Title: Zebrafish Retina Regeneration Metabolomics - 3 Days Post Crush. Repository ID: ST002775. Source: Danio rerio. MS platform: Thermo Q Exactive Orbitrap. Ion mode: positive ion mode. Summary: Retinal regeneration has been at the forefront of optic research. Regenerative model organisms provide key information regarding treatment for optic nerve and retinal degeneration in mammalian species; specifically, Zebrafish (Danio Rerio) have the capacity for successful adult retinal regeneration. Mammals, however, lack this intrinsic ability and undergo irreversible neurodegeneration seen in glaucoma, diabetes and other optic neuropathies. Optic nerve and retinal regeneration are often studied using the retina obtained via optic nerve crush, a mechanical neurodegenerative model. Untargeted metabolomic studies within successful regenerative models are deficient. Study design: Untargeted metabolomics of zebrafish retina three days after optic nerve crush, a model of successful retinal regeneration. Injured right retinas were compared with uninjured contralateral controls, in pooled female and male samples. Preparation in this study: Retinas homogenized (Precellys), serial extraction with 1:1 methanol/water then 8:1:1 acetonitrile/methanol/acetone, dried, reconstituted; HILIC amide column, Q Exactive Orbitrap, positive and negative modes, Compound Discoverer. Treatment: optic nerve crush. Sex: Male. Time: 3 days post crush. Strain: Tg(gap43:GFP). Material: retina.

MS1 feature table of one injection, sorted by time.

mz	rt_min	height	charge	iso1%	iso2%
220.108	3.76	2.1e5	-	-	-
142.047	3.76	1.7e5	-	-	-
372.220	3.76	1.4e5	-	-	-
145.985	3.76	1.4e5	-	-	-
206.165	3.76	1.3e5	-	-	-
113.071	3.78	2.9e5	-	-	-
325.187	3.78	2.8e5	-	-	-
156.113	3.78	2.5e5	-	-	-
475.162	3.78	2.2e5	-	-	-
251.106	3.78	2.2e5	-	-	-
164.103	3.78	1.4e5	-	-	-
335.038	3.78	1.2e5	-	-	-
177.102	3.80	2.2e6	1	10	-
175.108	3.80	1.6e6	1	7	-
188.139	3.80	1.4e6	1	11	-
278.185	3.80	7.2e5	2	29	-
311.117	3.80	5.4e5	-	-	-
198.106	3.80	2.3e5	-	-	-
148.060	3.80	2.3e5	-	-	-
222.062	3.80	1.9e5	-	-	-
189.073	3.80	1.5e5	-	-	-
172.169	3.80	1.5e5	-	-	-
274.035	3.80	1.3e5	-	-	-
399.127	3.81	3.0e6	1	17	-
190.144	3.81	1.2e6	1	12	-
526.293	3.81	1.2e6	-	-	-
206.175	3.81	8.6e5	1	14	-
201.123	3.81	8.0e5	1	12	-
90.055	3.81	6.6e5	-	-	-
140.959	3.81	4.5e5	-	-	-
272.185	3.81	3.0e5	-	-	-
296.142	3.81	2.3e5	-	-	-
415.101	3.81	2.2e5	-	-	-
322.212	3.81	1.3e5	-	-	-
191.048	3.83	1.7e6	1	9	5
149.082	3.83	9.1e5	-	-	-
87.045	3.83	2.6e5	-	-	-
135.003	3.83	2.5e5	-	-	-
180.113	3.83	2.3e5	-	-	-
153.102	3.83	1.6e5	-	-	-
